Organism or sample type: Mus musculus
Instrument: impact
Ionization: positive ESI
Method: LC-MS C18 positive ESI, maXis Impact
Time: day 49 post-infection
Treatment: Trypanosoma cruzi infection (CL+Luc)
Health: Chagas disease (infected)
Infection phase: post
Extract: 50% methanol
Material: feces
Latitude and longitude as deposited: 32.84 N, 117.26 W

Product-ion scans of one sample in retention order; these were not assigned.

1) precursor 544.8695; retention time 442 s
518.350 999
487.288 963
117.098 940
375.199 785
511.334 719
523.335 654
103.046 624
511.837 579
518.845 522
433.242 509
341.307 493
543.341 477
131.075 457
512.337 335
505.317 332
491.283 312
488.285 296
498.491 296
146.989 292
161.087 283
506.333 270
236.077 263
157.129 260
543.299 260
442.484 256

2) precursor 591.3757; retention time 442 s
591.374 999
589.397 51
117.098 49
151.082 46
555.358 45
555.871 33
562.374 28
131.076 25
556.371 25
175.140 23
555.840 19
193.126 19

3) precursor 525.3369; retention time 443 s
525.335 999
184.079 514
104.114 81
496.335 61
341.309 55
496.832 49
117.098 40
125.005 32
185.081 24

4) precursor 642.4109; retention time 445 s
642.409 999
469.369 288
606.399 174
165.097 150
606.900 148
131.076 124
470.372 84
607.403 47
357.234 37
346.274 32
117.099 29
321.244 25
166.101 24
343.222 22
639.494 21
429.377 20
341.121 18
199.029 18
175.135 17
103.084 17
557.280 16
375.244 16
539.272 15
521.257 15
385.224 15
347.274 14
241.035 14
339.224 14
279.236 13
189.113 13
403.230 13
259.145 13
247.162 12
501.305 12

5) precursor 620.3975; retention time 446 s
620.394 999
584.384 222
131.076 158
584.882 154
585.386 76
321.244 47
103.084 24
259.141 22
585.885 20
117.097 19
189.120 18
617.372 18
132.079 17
565.349 15
175.139 14
419.251 14
385.217 14
618.397 13
584.333 12
195.005 12
449.274 12
165.097 11

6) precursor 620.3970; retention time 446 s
620.394 999
584.382 208
584.884 151
131.076 132
585.390 60
117.096 28
103.083 26
321.237 19
585.893 19
617.439 18
371.208 12
133.087 12
591.887 12
201.101 12
259.140 12
175.141 12
357.247 11
591.382 10
521.271 10
618.377 10
89.068 10
230.119 10
157.122 9
313.210 9

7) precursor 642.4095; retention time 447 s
642.408 999
469.367 222
165.097 161
606.400 112
606.901 101
131.076 61
470.369 56
607.404 40
117.097 36
175.140 21
199.025 18
103.084 17
639.352 16
346.277 15
241.035 14
166.100 14
539.280 13
87.053 13
99.084 12
343.226 11
613.402 11
640.347 11
614.414 11
259.143 11
319.178 11
371.248 10

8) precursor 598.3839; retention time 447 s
598.382 999
562.372 167
562.873 129
131.076 99
563.373 72
175.137 21
103.082 20
117.098 20
462.266 17
99.088 14
563.862 12
385.218 11
327.191 10
157.127 10
193.116 10
89.068 9
155.039 9
403.230 8
563.044 8

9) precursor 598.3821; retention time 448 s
598.382 999
562.374 167
562.879 108
131.076 57
117.098 39
563.373 24
175.136 13
563.875 13
103.082 11
99.087 10
233.183 9
569.382 9
201.103 9
595.391 9
259.140 8
230.123 8
429.284 8
462.265 8
189.118 7
596.365 7

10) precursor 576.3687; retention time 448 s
576.369 999
540.359 188
540.860 142
131.075 64
117.098 46
541.362 44
230.120 31
201.101 25
541.863 19
103.046 18
103.083 18
479.310 15
181.087 14
375.201 13
573.354 13
132.082 13
487.328 12
175.140 11

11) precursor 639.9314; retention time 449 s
606.400 999
117.096 601
175.139 588
131.076 495
636.418 491
165.098 444
613.401 358
636.921 356
469.365 330
613.915 324
607.404 310
638.359 304
565.318 286
103.046 284
606.901 238
391.197 225
313.197 209
157.124 202
606.868 200
189.117 181
89.071 180
449.231 178
87.052 172
115.082 163
177.120 158
314.203 152
637.396 152
207.125 145
137.065 141

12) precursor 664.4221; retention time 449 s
664.422 999
628.384 51
117.096 50
131.076 40
628.882 32
661.469 24
175.139 24
157.111 21
635.426 21
662.441 19
662.394 18
255.161 16
186.131 16
313.201 16
493.254 13
631.893 13
435.219 13
346.280 12
609.345 12

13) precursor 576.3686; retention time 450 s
576.369 999
540.358 101
540.856 68
131.077 29
547.366 26
117.096 22
175.138 22
573.346 17
375.199 13
103.082 12
541.352 12
547.867 11
429.284 10
230.123 10
505.326 9
233.177 9
574.342 9
81.040 9
103.046 8
87.049 8
99.087 8

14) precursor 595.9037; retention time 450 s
117.098 999
175.139 848
562.373 805
569.379 653
131.076 584
569.882 513
562.876 431
535.314 415
87.052 366
361.189 330
457.339 300
303.143 282
563.377 277
389.251 256
419.227 254
233.177 247
477.269 229
205.113 208
313.206 206
331.217 200
594.358 192
115.081 185
103.045 174
157.129 172
525.342 169
592.394 160
536.319 156
99.088 154
447.292 153

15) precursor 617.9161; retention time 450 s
591.396 999
131.076 847
117.097 814
584.379 684
175.141 650
405.215 650
289.131 493
584.885 481
591.891 437
614.915 360
614.404 319
347.170 302
233.179 300
389.255 299
615.422 294
157.110 280
406.220 262
615.388 258
616.368 250
463.251 229
579.350 229
585.391 213
249.137 205
87.050 203
103.049 203
115.080 203
313.207 201
521.303 201
173.108 183

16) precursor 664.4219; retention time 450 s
664.422 999
662.400 252
628.405 52
175.139 47
117.098 37
635.410 36
628.875 29
639.361 28
661.463 26
319.138 23
377.176 23
131.078 21
635.917 20
157.127 18
612.920 18
551.309 18
115.081 17
629.401 17
389.251 16
447.298 15
639.870 15
363.194 15

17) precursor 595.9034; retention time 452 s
117.097 999
569.382 749
562.370 638
103.046 526
175.138 516
477.270 471
593.351 390
569.882 385
389.258 348
157.125 346
361.189 316
562.874 300
535.307 289
419.220 287
525.341 275
592.398 254
303.145 249
233.178 245
255.161 224
563.372 208
99.087 206
313.203 196
594.350 185
131.075 177
526.340 177
205.111 171
81.041 164
115.082 160
536.323 156
87.051 153
331.213 153
462.281 148
592.884 143

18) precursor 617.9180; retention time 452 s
117.098 999
584.889 784
584.382 721
614.411 664
175.140 566
591.391 566
405.212 527
103.047 497
591.896 426
371.243 414
616.357 349
313.199 324
614.905 298
131.077 287
233.176 287
321.247 284
540.007 278
191.091 273
157.127 270
521.289 257
157.107 245
347.170 238
99.089 234
579.339 227
463.251 224
585.395 217
163.099 201
165.096 194
331.209 190

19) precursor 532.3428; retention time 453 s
532.342 999
496.332 427
496.835 260
497.335 113
131.076 68
117.097 24
345.196 22
230.123 19
103.082 17

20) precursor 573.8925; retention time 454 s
547.367 999
276.072 719
547.873 717
117.098 704
433.243 691
175.137 610
375.200 576
103.045 497
549.327 493
570.882 426
491.280 410
317.161 376
131.076 371
161.089 343
87.051 302
389.255 302
540.362 302
255.162 276
157.125 274
313.197 274
233.176 269
331.208 265
540.859 254
245.127 235
226.081 198
572.337 198
99.086 193
487.316 193
179.105 189
492.284 187
133.094 182
149.137 176

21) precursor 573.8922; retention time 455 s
547.371 999
491.288 782
375.198 707
433.246 632
276.070 629
117.098 581
540.363 569
547.870 534
540.865 511
317.165 503
549.326 408
572.342 405
313.202 360
175.140 332
233.179 315
429.279 292
103.046 289
115.083 287
389.252 274
548.375 259
161.090 257
157.125 249
108.094 242
376.204 231
571.396 219
331.210 211
131.078 209
99.088 199
541.357 196

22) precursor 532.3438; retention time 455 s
532.342 999
496.333 379
496.837 185
497.337 94
131.075 35
230.125 21
81.036 21

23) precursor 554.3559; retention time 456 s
554.357 999
525.859 47
525.351 43
117.098 26
389.214 19
518.343 19
175.139 17
505.299 17
447.258 17
131.075 12
526.360 12
117.061 11
551.684 11
184.081 9
157.111 8
233.182 8

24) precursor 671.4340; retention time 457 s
671.428 999
131.077 217
635.425 187
635.920 138
636.424 47
279.236 41
455.360 29
103.081 26
117.096 26
667.889 24
175.139 24
636.917 21
230.125 17
261.224 17
99.086 17
151.153 16
435.262 16

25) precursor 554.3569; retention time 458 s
554.356 999
525.354 39
525.855 23
117.097 23
447.261 21
117.060 19
505.299 18
389.220 16
131.080 12
233.179 11
175.140 10
87.052 10
313.204 10
331.177 10
390.262 8
99.086 8
194.114 8
331.214 7
489.348 7
507.341 7
81.039 7
390.215 7

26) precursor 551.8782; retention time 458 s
525.355 999
447.259 650
175.139 511
525.864 472
117.097 449
117.062 388
313.208 377
331.179 360
233.181 315
505.300 293
518.352 293
115.083 290
331.211 290
389.213 248
518.846 246
526.354 240
157.110 218
211.119 218
487.321 215

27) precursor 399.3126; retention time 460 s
399.311 999
337.210 350
133.106 70
319.195 67
203.186 59
369.236 56
338.215 54
397.231 51
145.107 47
109.107 40
123.126 40
175.153 37
335.195 37
147.122 36
149.138 36
215.181 36

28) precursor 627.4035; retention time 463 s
627.404 999
117.098 42
598.397 24
175.139 18
361.189 15
335.197 13
419.225 13
477.268 12
593.346 12
591.388 12
389.256 12
591.895 11
233.178 11
157.130 10
186.130 9
331.217 9
535.312 9
255.160 9
536.312 8
157.111 8
598.900 8
313.199 8
99.087 7
103.045 7
176.141 6
115.082 5
317.179 5
108.094 5

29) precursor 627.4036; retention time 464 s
627.403 999
117.098 30
175.139 25
598.400 21
535.309 18
598.904 15
419.228 14
591.395 14
371.245 13
447.297 11
477.269 11
593.351 11
99.087 11
157.112 11
389.254 11
599.399 11
87.050 10
255.160 10
591.891 10
335.197 10
361.187 10
186.129 8
317.182 8
313.203 8
81.039 7
233.180 7
331.211 6
131.078 6
303.144 5
115.082 5
147.073 5
234.185 5
594.351 5

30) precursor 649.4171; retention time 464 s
649.416 999
335.257 48
117.099 36
175.138 23
620.414 19
463.251 17
405.212 17
157.109 17
579.332 16
471.384 16
521.293 16
347.167 15
103.045 14
233.177 14
637.375 13
131.078 13
389.253 13
621.417 13
313.206 13
620.919 12
638.386 12
647.407 12
447.298 10
613.406 10
87.052 9
613.916 9
505.336 9
115.083 8
429.278 8
99.088 7
215.148 7
613.374 7
289.128 6
580.351 6
186.130 6

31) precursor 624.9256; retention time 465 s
622.032 999
117.098 608
175.139 515
598.900 383
598.403 357
157.110 352
103.045 329
621.412 326
477.266 309
535.314 308
389.255 306
593.355 274
419.228 254
99.087 240
361.190 205
303.149 195
255.160 191
591.896 177
622.421 169
623.031 165
591.393 163
108.092 161
118.102 145
420.232 133
131.077 131
331.211 131
487.327 131
147.070 123
233.179 123
540.013 117
599.401 114
263.155 112
536.319 109
205.114 108

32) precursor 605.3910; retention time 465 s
605.390 999
165.097 45
117.097 34
576.388 24
175.138 20
569.379 17
576.887 17
375.201 15
87.050 15
491.288 15
99.088 14
233.181 14
603.420 14
433.241 12
108.092 12
103.047 12
549.327 11
157.128 11
569.877 10
313.204 10
317.159 9
376.211 9
602.370 8
131.078 8
115.082 7
255.162 7
577.387 7
570.388 7
389.257 6
447.304 6
603.349 6

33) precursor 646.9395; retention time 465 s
335.264 999
331.228 669
175.139 532
117.098 467
643.438 460
471.381 420
579.342 327
620.916 306
637.374 293
643.932 262
472.394 261
233.178 242
103.047 226
521.288 205
332.231 202
447.298 201
157.109 198
163.103 194
644.440 194
645.403 192
347.170 182
389.256 180
463.259 180
186.130 174
157.129 173
620.407 173
115.083 161
522.293 154
371.247 153
249.139 146
621.409 144
336.271 122

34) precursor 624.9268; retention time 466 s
622.033 999
117.098 631
175.139 503
419.230 452
598.405 443
477.271 401
621.413 330
535.311 325
593.350 294
103.046 285
623.037 280
361.186 267
591.891 236
131.077 235
233.181 209
591.398 204
115.084 172
313.204 172
505.331 164
371.242 156
303.145 146
594.353 142
598.905 142
157.110 139
621.930 137
99.088 126
447.297 125
291.223 119
205.109 117
389.262 110

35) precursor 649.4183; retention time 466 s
649.416 999
335.260 107
471.381 53
117.097 48
620.923 31
472.386 28
405.216 27
620.413 26
131.075 24
579.337 23
647.419 23
103.046 23
157.109 18
463.254 17
347.168 16
336.257 15
175.138 14
591.394 13
233.178 12
637.385 12
447.294 12
624.361 12
133.092 12
331.213 11
186.128 11
591.738 11
313.206 11
165.090 10
521.292 10
613.373 10
108.092 9
87.052 9
163.105 9
389.245 9

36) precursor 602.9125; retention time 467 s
117.097 999
375.201 802
576.890 677
576.384 620
165.096 619
103.046 550
175.140 517
433.248 515
569.379 513
601.367 511
549.324 425
491.286 361
569.885 336
157.110 334
131.077 324
233.181 320
577.395 283
313.201 277
389.251 275
599.404 254
599.899 246
371.249 232
545.368 230
600.407 217
434.251 215
376.199 209
108.096 195
445.288 191
331.220 189
471.342 185
117.080 174
255.159 172

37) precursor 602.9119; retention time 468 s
117.097 999
175.138 958
576.390 801
491.284 782
103.045 687
157.132 651
375.201 641
433.242 541
165.096 507
576.885 361
87.051 349
331.217 339
601.369 324
549.323 310
434.249 302
389.252 288
317.158 285
233.180 283
599.412 283
569.389 280
545.372 270
131.080 258
599.912 256
505.325 241
371.240 224
569.871 210
473.275 200
115.085 188

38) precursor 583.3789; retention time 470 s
583.376 999
554.376 46
117.098 35
554.876 33
175.138 23
555.375 20
331.172 19
447.253 16
389.257 15
115.083 15
233.176 15
389.212 15
447.292 14
563.342 12
505.297 12
547.365 11
528.008 10
131.076 10
528.344 10
99.088 10
117.060 10
558.701 10
339.295 9
371.243 9
545.363 9
526.013 8
157.129 8
313.159 8
313.210 8

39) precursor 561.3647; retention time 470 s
561.365 999
525.355 402
525.860 219
526.355 156
558.025 147
131.076 111
558.686 93
559.375 91
87.052 80
558.366 75
117.097 71
559.020 68
175.138 64
501.326 46

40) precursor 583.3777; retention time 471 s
583.378 999
554.374 62
554.882 29
389.219 28
117.097 19
117.061 19
175.140 18
563.342 17
131.077 16
447.262 14
331.176 12
81.038 12
547.367 12
313.206 11
564.348 11
505.300 11
528.346 9
447.302 9
87.052 8
555.377 8
175.105 8
99.088 7
525.352 7
371.237 7
547.862 7
157.113 7
233.183 6
